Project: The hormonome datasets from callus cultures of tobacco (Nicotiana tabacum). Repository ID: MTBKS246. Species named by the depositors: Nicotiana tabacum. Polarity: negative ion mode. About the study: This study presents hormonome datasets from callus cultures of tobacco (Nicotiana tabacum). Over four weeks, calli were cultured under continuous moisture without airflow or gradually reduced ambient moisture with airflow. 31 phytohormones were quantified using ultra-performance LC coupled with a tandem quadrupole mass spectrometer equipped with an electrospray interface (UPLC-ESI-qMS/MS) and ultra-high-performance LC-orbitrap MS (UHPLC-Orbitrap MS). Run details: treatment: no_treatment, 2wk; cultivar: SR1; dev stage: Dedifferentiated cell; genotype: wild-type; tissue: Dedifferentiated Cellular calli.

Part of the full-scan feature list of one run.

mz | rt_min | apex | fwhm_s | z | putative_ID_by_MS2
291.135 | 6.08 | 3.0e4 | 4 | - |
289.051 | 6.10 | 5.1e3 | 4 | - |
289.112 | 6.12 | 2.7e3 | 5 | - |
291.181 | 6.14 | 6.3e4 | 4 | - |
289.058 | 6.15 | 1.4e3 | 2 | - |
289.036 | 6.16 | 2.1e3 | 6 | - |
289.103 | 6.17 | 4.9e3 | 4 | - |
289.075 | 6.28 | 1.8e4 | 6 | - |
289.120 | 6.29 | 6.2e3 | 6 | - |
291.008 | 6.29 | 8.0e2 | 2 | - |
291.072 | 6.30 | 3.6e3 | 10 | - |
289.051 | 6.31 | 4.6e3 | 4 | - |
291.145 | 6.35 | 4.3e4 | 9 | - |
291.054 | 6.35 | 9.2e3 | 5 | - |
289.112 | 6.38 | 4.0e3 | 5 | - |
289.036 | 6.39 | 2.6e3 | 3 | - |
291.181 | 6.40 | 5.3e3 | 6 | - |
289.156 | 6.41 | 5.9e3 | 5 | - |
289.061 | 6.44 | 3.2e4 | 4 | - |
291.091 | 6.46 | 6.9e4 | 6 | - |
289.129 | 6.53 | 1.8e5 | 6 | - |
289.166 | 6.54 | 3.6e5 | 9 | - |
291.197 | 6.54 | 1.5e4 | 2 | - |
291.135 | 6.58 | 2.8e7 | 4 | - |
289.120 | 6.58 | 1.0e5 | 9 | - |
289.051 | 6.59 | 1.9e5 | 6 | - |
289.153 | 6.63 | 2.2e3 | 4 | - |
291.090 | 6.63 | 4.3e4 | 4 | - |
291.054 | 6.66 | 3.2e3 | 2 | - |
291.160 | 6.69 | 2.2e3 | 2 | - |
291.197 | 6.70 | 1.7e3 | 5 | - |
289.129 | 6.70 | 3.3e5 | 9 | - |
291.172 | 6.71 | 3.5e3 | 8 | - |
291.072 | 6.71 | 2.5e3 | 8 | - |
289.121 | 6.73 | 8.6e3 | 2 | - |
291.145 | 6.73 | 1.3e4 | 6 | - |
291.099 | 6.74 | 4.5e4 | 5 | - |
291.181 | 6.76 | 1.3e4 | 4 | - |
291.160 | 6.79 | 1.6e3 | 11 | - |
291.197 | 6.82 | 1.6e3 | 4 | - |
291.171 | 6.86 | 1.5e3 | 3 | - |
291.096 | 6.88 | 5.6e5 | 4 | - |
289.112 | 6.89 | 4.6e3 | 5 | - |
289.002 | 6.90 | 5.0e3 | 4 | - |
291.145 | 6.90 | 1.5e5 | 5 | - |
291.108 | 6.94 | 3.2e4 | 6 | - |
289.104 | 6.95 | 3.0e3 | 6 | - |
289.049 | 7.00 | 2.7e3 | 9 | - |
289.180 | 7.00 | 1.8e3 | 5 | - |
291.181 | 7.00 | 3.8e4 | 8 | - |
291.062 | 7.00 | 7.3e3 | 2 | - |
289.112 | 7.02 | 1.5e3 | 2 | - |
291.159 | 7.03 | 1.4e3 | 3 | - |
289.075 | 7.06 | 1.8e4 | 5 | - |
291.135 | 7.09 | 1.7e5 | 7 | - |
290.988 | 7.12 | 2.3e3 | 4 | - |
289.093 | 7.13 | 3.2e4 | 9 | - |
289.083 | 7.13 | 2.0e4 | 8 | - |
291.099 | 7.15 | 2.9e4 | 5 | - |
291.091 | 7.16 | 8.9e4 | 6 | - |
289.166 | 7.17 | 1.9e5 | 7 | - |
289.034 | 7.21 | 1.6e3 | 7 | - |
289.012 | 7.22 | 1.2e4 | 8 | - |
291.009 | 7.24 | 3.6e3 | 5 | - |
289.129 | 7.26 | 3.1e5 | 5 | - |
291.160 | 7.26 | 1.9e3 | 7 | - |
291.099 | 7.30 | 2.1e4 | 7 | - |
289.102 | 7.30 | 5.4e3 | 5 | - |
291.181 | 7.34 | 4.8e3 | 5 | - |
289.083 | 7.35 | 1.7e4 | 5 | - |
289.072 | 7.36 | 1.7e4 | 5 | - |
291.127 | 7.36 | 4.2e3 | 6 | - |
289.120 | 7.38 | 1.1e5 | 4 | - |
289.093 | 7.39 | 9.0e4 | 5 | - |
290.987 | 7.39 | 1.8e3 | 4 | - |
291.197 | 7.39 | 1.3e3 | 12 | - |
291.036 | 7.42 | 1.3e3 | 2 | - |
291.072 | 7.43 | 2.5e3 | 6 | - |
289.036 | 7.44 | 2.6e3 | 6 | - |
291.051 | 7.45 | 1.1e4 | 6 | - |
289.166 | 7.47 | 2.2e5 | 5 | - |
289.129 | 7.48 | 2.9e5 | 4 | - |
291.091 | 7.48 | 1.0e5 | 3 | - |
137.052 | 7.52 | 8.3e3 | 4 | - |
137.049 | 7.53 | 9.7e3 | 4 | - |
136.991 | 7.53 | 1.5e3 | 3 | - |
140.986 | 7.53 | 4.0e4 | 2 | - |
137.004 | 7.54 | 1.8e3 | 11 | - |
141.092 | 7.55 | 1.2e4 | 6 | - |
141.056 | 7.56 | 2.7e4 | 9 | - |
141.067 | 7.63 | 5.4e2 | 3 | - |
140.986 | 7.65 | 3.3e4 | 5 | - |
137.020 | 7.67 | 3.1e4 | 6 | - |
137.044 | 7.70 | 1.6e3 | 12 | - |
137.029 | 7.75 | 9.8e2 | 2 | - |
141.019 | 7.77 | 1.6e4 | 71 | - |
141.031 | 7.78 | 3.5e3 | 12 | - |
137.097 | 7.79 | 1.1e3 | 7 | - |
140.986 | 7.81 | 3.0e4 | 4 | - |
137.024 | 7.82 | 2.4e5 | 19 | - |
137.004 | 7.85 | 1.5e3 | 11 | - |
140.986 | 7.85 | 3.4e4 | 3 | - |
141.092 | 7.88 | 1.2e4 | 8 | - |
140.986 | 7.89 | 3.5e4 | 3 | - |
137.061 | 7.89 | 2.1e4 | 6 | - |
137.044 | 7.93 | 1.1e3 | 2 | - |
141.044 | 7.94 | 1.1e3 | 2 | - |
141.032 | 7.96 | 3.4e3 | 2 | - |
136.974 | 7.96 | 1.2e3 | 4 | - |
141.043 | 7.98 | 3.8e3 | 3 | - |
140.986 | 8.00 | 2.7e4 | 3 | - |
141.044 | 8.00 | 7.5e3 | 3 | - |
137.032 | 8.01 | 6.4e2 | 2 | - |
141.050 | 8.03 | 1.2e6 | 6 | - |
137.018 | 8.04 | 3.3e3 | 2 | - |
137.043 | 8.05 | 1.7e3 | 2 | - |
137.004 | 8.06 | 2.1e3 | 5 | - |
137.019 | 8.07 | 8.0e3 | 3 | - |
137.016 | 8.08 | 2.5e3 | 4 | - |
137.024 | 8.11 | 1.6e6 | 7 | - |
137.030 | 8.13 | 2.2e4 | 4 | - |
137.030 | 8.16 | 6.3e3 | 5 | - |
141.067 | 8.19 | 6.8e2 | 3 | - |
136.999 | 8.20 | 1.0e3 | 4 | - |
140.986 | 8.24 | 3.9e4 | 5 | - |
137.061 | 8.24 | 4.9e3 | 7 | - |
137.030 | 8.26 | 1.5e3 | 3 | - |
137.097 | 8.28 | 3.8e3 | 5 | - |
137.036 | 8.30 | 3.0e3 | 33 | - |
137.019 | 8.37 | 1.2e3 | 6 | - |
140.986 | 8.42 | 3.8e4 | 3 | - |
137.061 | 8.42 | 2.7e3 | 5 | - |
141.056 | 8.44 | 9.9e3 | 3 | - |
137.004 | 8.47 | 1.4e3 | 8 | - |
137.052 | 8.47 | 2.0e3 | 4 | - |
137.019 | 8.47 | 9.2e2 | 3 | - |
137.049 | 8.48 | 2.7e3 | 5 | - |
141.056 | 8.49 | 9.2e3 | 2 | - |
137.030 | 8.49 | 7.2e2 | 2 | - |
137.097 | 8.56 | 1.2e3 | 6 | - |
140.986 | 8.57 | 3.5e4 | 3 | - |
141.050 | 8.57 | 8.0e3 | 10 | - |
137.019 | 8.58 | 8.0e2 | 2 | - |
141.092 | 8.62 | 2.0e4 | 6 | - |
140.986 | 8.63 | 3.6e4 | 4 | - |
137.044 | 8.64 | 2.2e3 | 9 | - |
141.056 | 8.64 | 1.0e4 | 3 | - |
137.029 | 8.67 | 1.1e3 | 4 | - |
136.999 | 8.68 | 1.3e3 | 5 | - |
137.097 | 8.68 | 7.2e2 | 2 | - |
141.056 | 8.70 | 1.3e4 | 3 | - |
347.161 | 8.72 | 9.1e4 | 3 | - |
347.089 | 8.75 | 6.6e4 | 5 | - |
349.114 | 8.75 | 5.4e4 | 5 | - |
347.147 | 8.78 | 1.5e4 | 4 | - |
349.187 | 8.82 | 5.6e5 | 5 | - |
349.057 | 8.86 | 9.6e4 | 7 | - |
347.102 | 8.87 | 1.5e5 | 4 | - |
347.172 | 8.88 | 7.3e5 | 7 | - |
349.151 | 8.89 | 8.1e5 | 5 | - |
349.105 | 8.94 | 2.8e4 | 9 | - |
347.125 | 8.98 | 9.2e4 | 4 | - |
347.102 | 9.00 | 1.4e5 | 4 | - |
349.186 | 9.03 | 3.9e5 | 5 | - |
349.163 | 9.05 | 2.9e6 | 5 | - |
347.162 | 9.08 | 5.9e4 | 9 | - |
349.223 | 9.14 | 3.1e3 | 4 | - |
347.135 | 9.15 | 5.0e4 | 26 | - |
347.116 | 9.17 | 4.6e4 | 5 | - |
349.094 | 9.22 | 3.1e6 | 4 | - |
347.079 | 9.24 | 8.2e3 | 9 | - |
347.040 | 9.25 | 1.9e3 | 8 | - |
349.177 | 9.29 | 1.2e4 | 5 | - |
347.172 | 9.30 | 3.9e5 | 6 | - |
349.223 | 9.32 | 1.5e3 | 3 | - |
349.162 | 9.33 | 5.1e3 | 8 | - |
349.025 | 9.36 | 9.8e2 | 2 | - |
349.131 | 9.41 | 1.1e5 | 5 | - |
347.125 | 9.42 | 3.5e6 | 4 | - |
349.141 | 9.43 | 2.1e4 | 7 | - |
349.115 | 9.48 | 2.5e4 | 5 | - |
347.079 | 9.49 | 9.7e3 | 4 | - |
179.045 | 9.53 | 1.4e3 | 2 | - |
179.083 | 9.54 | 1.0e3 | 5 | - |
179.108 | 9.55 | 2.2e3 | 17 | - |
178.958 | 9.57 | 7.1e2 | 2 | - |
179.056 | 9.58 | 4.5e3 | 5 | - |
178.978 | 9.61 | 2.3e4 | 14 | - |
179.088 | 9.65 | 5.5e4 | 5 | - |
178.999 | 9.71 | 4.6e3 | 119 | - |
179.119 | 9.72 | 1.5e4 | 5 | - |
174.049 | 9.77 | 3.1e3 | 7 | - |
179.046 | 9.81 | 2.0e3 | 9 | - |
179.002 | 9.81 | 1.1e3 | 5 | - |
174.085 | 9.84 | 8.8e4 | 5 | - |
178.958 | 9.87 | 8.6e2 | 3 | - |
174.122 | 9.87 | 6.3e3 | 4 | - |
174.097 | 9.92 | 1.2e3 | 6 | - |
179.014 | 9.94 | 3.7e4 | 12 | - |
178.978 | 9.96 | 3.9e4 | 15 | - |
179.046 | 9.98 | 1.6e3 | 8 | - |
179.108 | 10.00 | 1.9e3 | 5 | - |
179.035 | 10.08 | 2.4e5 | 8 | - |
179.048 | 10.12 | 1.0e5 | 5 | - |
174.041 | 10.13 | 1.8e3 | 19 | - |
179.083 | 10.21 | 1.5e3 | 9 | - |
179.002 | 10.22 | 5.5e3 | 5 | - |
179.010 | 10.24 | 1.1e4 | 49 | - |
179.119 | 10.29 | 1.5e4 | 5 | - |
174.097 | 10.30 | 3.1e3 | 6 | - |
173.987 | 10.40 | 3.0e3 | 4 | - |
174.122 | 10.40 | 7.1e3 | 5 | - |
179.071 | 10.44 | 4.2e4 | 8 | - |
179.060 | 10.47 | 4.1e3 | 6 | - |
179.083 | 10.52 | 7.7e2 | 2 | - |
179.056 | 10.56 | 6.7e3 | 72 | - |
179.087 | 10.61 | 3.1e5 | 6 | - |
174.028 | 10.61 | 1.9e3 | 6 | - |
174.085 | 10.65 | 4.6e4 | 6 | - |
174.122 | 10.69 | 1.8e3 | 14 | - |
174.056 | 10.73 | 1.7e4 | 7 | - | C10H8NO2-
179.108 | 10.81 | 2.9e3 | 7 | - |
179.046 | 10.88 | 2.1e3 | 8 | - |
174.110 | 11.00 | 1.8e3 | 4 | - |
174.056 | 11.06 | 1.1e4 | 18 | - |
179.060 | 11.10 | 2.2e3 | 5 | - |
174.085 | 11.11 | 2.7e4 | 7 | - |
174.041 | 11.15 | 1.6e3 | 24 | - |
179.046 | 11.17 | 2.3e3 | 5 | - |
174.077 | 11.18 | 5.8e3 | 6 | - |
179.071 | 11.23 | 4.5e5 | 6 | - |
174.122 | 11.31 | 1.9e4 | 11 | - |
179.046 | 11.32 | 1.7e3 | 7 | - |
179.006 | 11.37 | 1.0e3 | 2 | - |
179.035 | 11.40 | 8.4e5 | 6 | - |
179.064 | 11.43 | 1.2e3 | 4 | - |
179.108 | 11.46 | 2.3e3 | 4 | - |
269.077 | 11.53 | 1.4e5 | 3 | - |
269.103 | 11.56 | 5.3e4 | 7 | - |
263.113 | 11.59 | 3.0e3 | 6 | - |
269.067 | 11.61 | 3.0e3 | 10 | - |
263.056 | 11.63 | 1.2e4 | 8 | - |
263.035 | 11.63 | 2.2e3 | 8 | - |
263.041 | 11.66 | 1.8e3 | 18 | - |
269.248 | 11.70 | 1.5e3 | 4 | - |
263.129 | 11.70 | 5.5e3 | 8 | - |
263.104 | 11.71 | 5.9e3 | 8 | - |
269.049 | 11.72 | 3.4e3 | 5 | - |
263.092 | 11.72 | 2.7e4 | 10 | - |
269.123 | 11.73 | 1.6e3 | 4 | - |
269.056 | 11.74 | 9.4e2 | 2 | - |
269.114 | 11.76 | 1.9e3 | 3 | - |
263.069 | 11.78 | 3.0e3 | 11 | - |
263.140 | 11.79 | 1.3e3 | 11 | - |
269.076 | 11.81 | 3.8e3 | 5 | - |
269.059 | 11.81 | 1.9e3 | 8 | - |
269.248 | 11.81 | 1.3e3 | 2 | - |
269.150 | 11.83 | 1.6e3 | 3 | - |
263.038 | 11.90 | 1.1e4 | 7 | - |
269.067 | 11.91 | 2.8e3 | 13 | - |
269.044 | 11.91 | 2.2e3 | 2 | - |
269.139 | 11.96 | 2.0e5 | 8 | - |
269.049 | 11.99 | 2.3e3 | 6 | - |
269.124 | 11.99 | 2.2e3 | 3 | - |
263.113 | 12.00 | 3.6e3 | 12 | - |
263.069 | 12.01 | 2.0e3 | 8 | - |
269.077 | 12.03 | 1.3e5 | 4 | - |
269.166 | 12.07 | 7.3e3 | 5 | - |
263.150 | 12.08 | 2.0e4 | 5 | - |
269.249 | 12.09 | 1.1e3 | 2 | - |
269.116 | 12.12 | 3.2e3 | 5 | - |
269.094 | 12.13 | 6.5e3 | 5 | - |
263.129 | 12.15 | 1.1e5 | 5 | - |
269.067 | 12.16 | 2.2e3 | 8 | - |
269.103 | 12.20 | 2.6e5 | 6 | - |
263.092 | 12.22 | 3.2e4 | 12 | - |
263.076 | 12.24 | 5.7e4 | 6 | - |
269.176 | 12.28 | 2.1e4 | 5 | - |
269.123 | 12.30 | 4.2e3 | 5 | - |
263.150 | 12.33 | 1.3e6 | 5 | - |
269.023 | 12.35 | 1.2e3 | 3 | - |
269.059 | 12.36 | 2.3e3 | 6 | - |
262.976 | 12.40 | 2.4e3 | 13 | - |
269.093 | 12.40 | 1.7e4 | 4 | - |
269.159 | 12.43 | 4.8e3 | 5 | - |
269.046 | 12.44 | 5.8e3 | 6 | - |
263.104 | 12.46 | 7.9e3 | 6 | - |
269.067 | 12.46 | 2.1e3 | 22 | - |
263.084 | 12.47 | 1.4e3 | 2 | - |
263.140 | 12.48 | 1.7e3 | 6 | - |
269.151 | 12.49 | 4.6e3 | 4 | - |
263.035 | 12.50 | 2.4e3 | 5 | - |
269.059 | 12.53 | 2.2e3 | 5 | - |
263.035 | 12.55 | 2.0e3 | 3 | - |
269.114 | 12.59 | 3.0e3 | 5 | - |
269.005 | 12.63 | 1.2e3 | 2 | - |
269.158 | 12.64 | 7.6e2 | 4 | - |
263.077 | 12.64 | 5.1e4 | 6 | - |
269.078 | 12.64 | 3.0e3 | 5 | - |
269.150 | 12.70 | 9.5e3 | 10 | - |
263.069 | 12.70 | 6.2e3 | 5 | - |
269.059 | 12.72 | 2.8e3 | 6 | - |
263.035 | 12.75 | 1.7e3 | 3 | - |
269.103 | 12.76 | 5.8e4 | 6 | - |
269.005 | 12.82 | 1.3e3 | 4 | - |
263.129 | 12.88 | 4.1e4 | 4 | - |
263.139 | 12.88 | 6.0e3 | 4 | - |
269.176 | 12.91 | 1.5e4 | 7 | - |
263.077 | 12.94 | 5.7e4 | 5 | - |
269.130 | 12.96 | 7.9e4 | 4 | - |
269.103 | 12.98 | 5.8e4 | 6 | - |
263.165 | 12.98 | 1.1e4 | 5 | - |
269.140 | 13.02 | 2.4e5 | 5 | - |
263.105 | 13.04 | 5.5e3 | 5 | - |
262.976 | 13.04 | 1.4e3 | 4 | - |
269.166 | 13.07 | 1.3e6 | 5 | - |
269.175 | 13.11 | 1.5e4 | 7 | - |
263.129 | 13.12 | 1.5e6 | 5 | - |
269.118 | 13.13 | 3.3e3 | 4 | - |
269.249 | 13.14 | 1.4e3 | 3 | - |
269.046 | 13.14 | 1.0e3 | 2 | - |
269.025 | 13.15 | 3.7e3 | 5 | - |
263.041 | 13.16 | 4.8e3 | 7 | - |
269.067 | 13.17 | 1.6e3 | 3 | - |
263.025 | 13.18 | 3.3e3 | 3 | - |
269.139 | 13.19 | 3.7e5 | 5 | - |
263.105 | 13.21 | 8.7e3 | 8 | - |
263.035 | 13.25 | 2.1e3 | 7 | - |
268.999 | 13.30 | 4.7e4 | 5 | - |
269.103 | 13.32 | 4.2e4 | 6 | - |
263.085 | 13.38 | 1.2e3 | 2 | - |
269.159 | 13.39 | 6.8e3 | 6 | - |
263.069 | 13.40 | 1.8e3 | 8 | - |
269.114 | 13.40 | 3.7e3 | 10 | - |
269.176 | 13.43 | 2.0e4 | 7 | - |
263.035 | 13.46 | 1.5e3 | 7 | - |
269.067 | 13.50 | 1.7e3 | 3 | - |
269.249 | 13.52 | 1.5e3 | 3 | - |
268.999 | 13.54 | 2.3e4 | 6 | - |
263.070 | 13.54 | 1.4e3 | 4 | - |
269.081 | 13.56 | 3.3e3 | 11 | - |
269.067 | 13.56 | 1.1e3 | 2 | - |
263.077 | 13.57 | 4.1e4 | 10 | - |
263.056 | 13.59 | 5.5e3 | 12 | - |
263.165 | 13.63 | 1.1e3 | 3 | - |
263.113 | 13.64 | 2.7e3 | 18 | - |
263.035 | 13.64 | 1.4e3 | 2 | - |
269.067 | 13.65 | 1.7e3 | 2 | - |
262.935 | 13.65 | 9.6e2 | 3 | - |
269.123 | 13.65 | 1.1e3 | 2 | - |
263.069 | 13.67 | 4.1e3 | 5 | - |
269.114 | 13.67 | 8.5e3 | 9 | - |
263.105 | 13.70 | 5.3e3 | 9 | - |
263.077 | 13.74 | 1.2e5 | 5 | - |
269.129 | 13.75 | 1.5e3 | 4 | - |
268.998 | 13.77 | 1.9e3 | 6 | - |
263.096 | 13.78 | 4.0e4 | 5 | - |
269.151 | 13.79 | 1.8e3 | 2 | - |
263.035 | 13.80 | 1.4e3 | 3 | - |
263.048 | 13.80 | 1.3e3 | 3 | - |
269.040 | 13.83 | 1.2e3 | 3 | - |
269.159 | 13.83 | 7.9e2 | 3 | - |
269.082 | 13.87 | 1.2e4 | 5 | - |
263.069 | 13.89 | 1.3e3 | 3 | - |
269.068 | 13.94 | 1.1e3 | 4 | - |
269.046 | 13.95 | 2.7e3 | 3 | - |
269.139 | 13.98 | 1.2e6 | 5 | - |
263.150 | 13.98 | 2.7e4 | 5 | - |
263.106 | 14.00 | 8.6e3 | 5 | - |
268.999 | 14.08 | 9.9e3 | 6 | - |
263.041 | 14.11 | 3.4e3 | 12 | - |
269.249 | 14.13 | 8.6e2 | 2 | - |
262.993 | 14.14 | 1.1e3 | 3 | - |
263.069 | 14.15 | 1.2e3 | 5 | - |
269.082 | 14.15 | 2.2e3 | 9 | - |
263.087 | 14.16 | 2.2e3 | 4 | - |
269.006 | 14.16 | 1.3e3 | 4 | - |
263.035 | 14.20 | 1.3e3 | 3 | - |
263.140 | 14.20 | 8.8e2 | 4 | - |
269.067 | 14.20 | 1.9e3 | 5 | - |
268.980 | 14.20 | 1.2e3 | 3 | - |
263.165 | 14.28 | 8.3e2 | 2 | - |
269.176 | 14.29 | 6.7e4 | 7 | - |
269.082 | 14.38 | 2.0e3 | 5 | - |
269.248 | 14.40 | 1.2e3 | 2 | - |
269.077 | 14.44 | 3.0e3 | 3 | - |
268.999 | 14.44 | 2.2e3 | 8 | - |
263.006 | 14.44 | 2.3e4 | 5 | - |
214.153 | 14.53 | 1.3e3 | 3 | - |
209.013 | 14.53 | 1.2e3 | 5 | - |
209.061 | 14.54 | 1.6e3 | 4 | - |
214.003 | 14.54 | 1.5e3 | 12 | - |
214.117 | 14.62 | 1.8e5 | 5 | - |
209.056 | 14.63 | 1.8e3 | 12 | - |
214.080 | 14.66 | 1.3e3 | 9 | - |
208.984 | 14.67 | 1.5e3 | 10 | - |
214.145 | 14.70 | 3.9e5 | 6 | - |
209.082 | 14.72 | 3.0e4 | 10 | - |
214.072 | 14.74 | 1.2e3 | 6 | - |
209.155 | 14.75 | 1.4e3 | 12 | - |
